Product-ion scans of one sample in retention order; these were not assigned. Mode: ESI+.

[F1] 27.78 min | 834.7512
mz: [95.0852,109.1010,225.2212,272.2964,523.4712,545.4539,569.5422,570.5469,591.5240,592.5284,834.7532]
height: [0.8,0.6,1.4,1.0,8.4,6.8,0.8,19.8,0.9,19.5,100.0]

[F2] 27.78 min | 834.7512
mz: [523.5042,545.4719,546.4600,570.5640,591.7095,592.5491,593.4888]
height: [4.8,30.3,1.7,12.9,5.4,100.0,2.8]

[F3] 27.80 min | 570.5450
mz: [123.0818,135.0020,137.1093,149.0824,225.1342,254.2343,271.2701,272.2065,299.1749,328.2605,371.1592,496.4414,552.3006,553.3395]
height: [6.9,8.7,5.5,10.1,47.0,17.8,7.4,100.0,20.0,21.5,15.2,10.0,11.5,38.7]

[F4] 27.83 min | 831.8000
mz: [95.0851,109.1008,123.1166,225.2209,226.2250,272.2960,273.3000,300.2601,523.4711,524.4751,525.4783,570.5471,571.5497,572.5532]
height: [3.7,2.6,1.8,6.6,5.1,4.0,4.0,1.5,12.0,39.8,39.2,22.6,80.7,100.0]

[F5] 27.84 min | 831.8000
mz: [523.4257,524.4363,525.4065,570.5388,571.5449,572.4894,813.7535,814.8093]
height: [11.6,34.2,32.6,23.3,84.8,100.0,1.9,8.8]

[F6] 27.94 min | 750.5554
mz: [361.2172,364.1992,390.3039,663.4084,664.6726,690.4838,692.3475,704.4134,705.6053,714.1829,715.6464,731.7903,732.6318,733.4878]
height: [15.2,16.7,100.0,13.2,7.7,13.7,13.3,7.3,7.2,8.6,19.5,11.3,60.3,16.9]

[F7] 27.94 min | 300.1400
mz: [106.0186,114.0326,129.0771,136.1198,139.0658,168.1871,188.1658,239.9814,254.2610,257.1511,264.2025,272.3000,282.1932,283.0929]
height: [16.1,31.9,10.3,27.2,18.9,12.9,25.2,29.2,56.5,11.2,14.1,22.9,81.7,100.0]

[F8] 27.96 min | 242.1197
mz: [98.0685,112.0464,141.9937,155.1668,164.2146,168.9659,170.0031,182.0392,183.1628,184.1698,196.1457,200.0942,224.0519,225.1400]
height: [15.8,6.9,8.2,9.5,6.8,51.3,8.3,93.7,21.5,15.7,20.5,24.7,100.0,48.2]

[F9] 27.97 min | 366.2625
mz: [265.2692,279.1432,288.1042,306.1899,307.0497,308.1753,309.1361,320.1554,330.2050,331.2637,338.3469,348.1563,349.2903,366.2643]
height: [6.3,9.0,7.9,22.5,10.0,13.6,13.5,7.4,7.8,12.3,6.7,100.0,52.4,12.7]

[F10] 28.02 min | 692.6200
mz: [369.3572,370.4020,371.4013,414.4058,449.3625,505.3288,619.6149,632.5432,634.5325,656.6541,657.6116,673.6222,674.6786,675.6431]
height: [23.3,29.0,30.9,7.5,6.3,6.2,6.7,13.0,9.0,10.3,11.3,6.6,100.0,74.1]

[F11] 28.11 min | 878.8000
mz: [95.0852,109.1009,239.2365,265.2520,266.2554,576.5073,577.5164,578.5215,579.5250,580.5368,581.5385,603.5342,604.5375,605.5401]
height: [6.6,4.5,3.6,10.1,8.0,6.9,31.0,95.0,100.0,4.5,5.0,11.0,49.5,61.4]

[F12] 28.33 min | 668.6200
mz: [235.2569,283.1931,311.3226,369.3164,370.3322,371.3211,395.3177,545.3534,562.9114,608.4375,610.4133,632.7731,650.5357,651.5399]
height: [4.5,3.8,5.3,40.8,100.0,52.8,3.8,2.9,2.9,5.8,3.8,3.0,18.3,19.4]

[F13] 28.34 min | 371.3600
mz: [136.0192,162.0341,190.0970,204.1507,234.1722,244.1612,245.1541,258.1815,259.2415,260.1964,261.2483,274.2214,288.2101,289.2219]
height: [49.0,69.1,50.8,54.8,63.1,100.0,66.2,62.6,60.9,62.0,55.0,56.4,52.9,55.0]

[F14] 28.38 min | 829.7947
mz: [95.0851,97.1010,109.1008,111.1168,121.1010,123.1166,135.1165,137.1323,225.2208,254.2859,272.2961,299.2575,523.4706,570.5462]
height: [6.1,1.7,4.7,1.9,2.0,3.3,2.9,2.1,10.5,2.1,7.7,2.6,44.1,100.0]

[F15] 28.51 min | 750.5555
mz: [418.4801,618.3689,662.3511,663.4805,665.1965,690.5021,692.2786,705.6669,714.4231,715.5302,731.5914,732.5671,733.4382,750.5510]
height: [7.2,7.4,7.4,14.4,10.8,12.5,18.0,7.0,6.7,11.6,10.9,62.0,25.8,100.0]

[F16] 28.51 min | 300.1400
mz: [114.1213,114.9985,125.1567,127.1718,152.1665,206.2630,211.2683,217.1117,256.0402,258.1702,264.0188,265.1269,282.3193,283.2051]
height: [35.0,12.1,13.8,11.9,12.6,24.2,16.9,24.2,12.4,15.2,21.8,44.8,100.0,85.9]

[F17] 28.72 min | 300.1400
mz: [111.0045,114.1138,123.1529,124.0808,207.2520,223.1890,240.1305,241.1436,245.1277,258.2151,269.0724,272.2215,282.2473,283.0634]
height: [14.9,8.4,10.2,5.8,3.5,6.5,31.9,10.2,9.8,5.4,11.8,6.9,100.0,88.3]

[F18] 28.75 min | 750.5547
mz: [614.2034,661.5382,663.4763,664.9708,689.7625,690.5784,691.8687,705.7389,715.4156,731.9237,732.5588,733.1966,733.8529,741.5716]
height: [23.2,16.7,23.3,21.8,22.4,50.7,32.9,18.4,26.7,33.8,100.0,44.8,16.4,38.5]

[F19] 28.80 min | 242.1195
mz: [98.1134,137.0223,154.0553,164.0520,169.1919,172.0851,182.0770,183.1027,196.1784,197.1958,200.1094,207.1282,224.1129,225.0579]
height: [28.9,7.4,8.6,7.7,26.6,8.4,93.8,23.9,12.1,15.8,15.0,10.1,100.0,61.2]

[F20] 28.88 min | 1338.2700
mz: [680.6339,715.9330,961.0198,1104.3137,1207.8077,1265.8899,1278.2561,1280.3857,1286.1171,1287.8562,1296.1814,1302.2175,1320.3687,1321.1793]
height: [100.0,10.0,16.7,9.4,35.6,14.8,38.8,14.0,9.0,14.9,8.5,37.5,33.4,35.9]

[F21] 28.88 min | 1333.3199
mz: [1064.5531,1157.9938,1205.2214,1238.1411,1253.8976,1270.1444,1271.2527,1272.5162,1273.8235,1279.7191,1283.0164,1287.3419,1314.9589,1315.7585]
height: [26.0,24.5,27.6,27.0,27.0,17.7,51.9,52.6,53.2,22.9,36.6,38.4,100.0,96.3]

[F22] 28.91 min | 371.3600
mz: [149.0670,161.1378,162.1519,190.1518,204.2614,216.2216,234.2629,244.2409,245.2646,258.3042,259.2770,260.2829,274.3215,289.3419]
height: [39.7,40.3,59.5,47.2,45.9,42.2,47.3,100.0,65.9,55.5,46.2,60.3,46.4,52.5]

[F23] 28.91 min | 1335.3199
mz: [372.1301,609.2919,761.5848,853.7246,1004.7883,1035.0481,1081.9677,1145.1923,1279.8992,1281.0518,1282.1915,1316.8171,1317.4423,1318.6484]
height: [25.8,21.9,29.4,24.1,39.2,24.4,25.1,31.6,22.9,74.2,26.6,25.8,100.0,33.4]

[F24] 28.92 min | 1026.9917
mz: [369.2868,370.3252,656.6400,658.6327,670.5877,696.6570,697.6589,698.6527,710.7293,723.6165,724.7037,737.6496,738.7130,750.5974]
height: [100.0,8.7,16.5,43.6,7.9,12.2,8.3,6.7,8.6,8.7,6.8,42.7,21.5,9.0]

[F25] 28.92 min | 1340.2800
mz: [682.2561,1078.0621,1113.1417,1143.0453,1179.8423,1209.0610,1225.1674,1243.2286,1278.8085,1303.7094,1310.9797,1321.0615,1321.8668,1323.0219]
height: [32.0,17.4,28.3,19.5,19.4,32.1,23.8,30.5,18.2,66.3,26.3,20.7,100.0,38.1]

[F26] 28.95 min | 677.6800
mz: [209.0896,282.1502,310.3485,328.1703,369.4430,370.4142,371.4264,589.2009,615.6254,617.6348,648.5914,659.7142,660.5800,661.5508]
height: [25.6,11.0,15.9,10.9,32.6,93.2,84.2,16.0,11.6,20.0,13.6,88.7,25.3,100.0]

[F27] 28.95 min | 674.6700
mz: [102.1276,111.1214,198.0115,244.8938,287.2978,302.2614,305.2445,306.2478,369.3515,370.3549,523.2261,562.5355,565.6755]
height: [8.7,3.7,3.5,3.9,3.2,3.4,100.0,56.2,6.9,17.3,4.1,4.1,4.2]

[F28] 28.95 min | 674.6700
mz: [152.9751,243.0086,305.1938,306.2104,369.2999,370.3090,453.3902,509.4384,517.5312,559.2358,601.1119,614.5736,656.6248,657.5975]
height: [1.4,1.5,100.0,74.1,22.1,4.8,1.7,1.3,1.5,1.6,1.8,3.3,10.7,7.4]

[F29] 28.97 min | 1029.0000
mz: [369.2749,370.2701,371.2794,657.5677,658.5656,659.6202,660.6690,697.5858,698.6350,699.6227,738.6745,739.6266,740.6644,998.7023]
height: [92.2,100.0,43.8,29.6,35.2,49.9,40.7,21.4,31.2,19.8,33.4,85.3,22.5,62.5]

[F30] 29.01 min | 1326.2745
mz: [555.5135,824.2477,1020.9963,1122.9695,1236.9509,1242.4130,1253.2296,1265.7349,1267.8783,1297.0640,1306.6805,1309.1835,1310.0326,1311.2063]
height: [19.9,30.3,16.0,15.9,18.7,19.9,24.9,16.0,38.0,36.0,45.8,100.0,16.9,32.2]

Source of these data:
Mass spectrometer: LTQ Velos ETD
Method: LC-MS/MS lipidomics, positive mode
Run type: pooled QC
Project: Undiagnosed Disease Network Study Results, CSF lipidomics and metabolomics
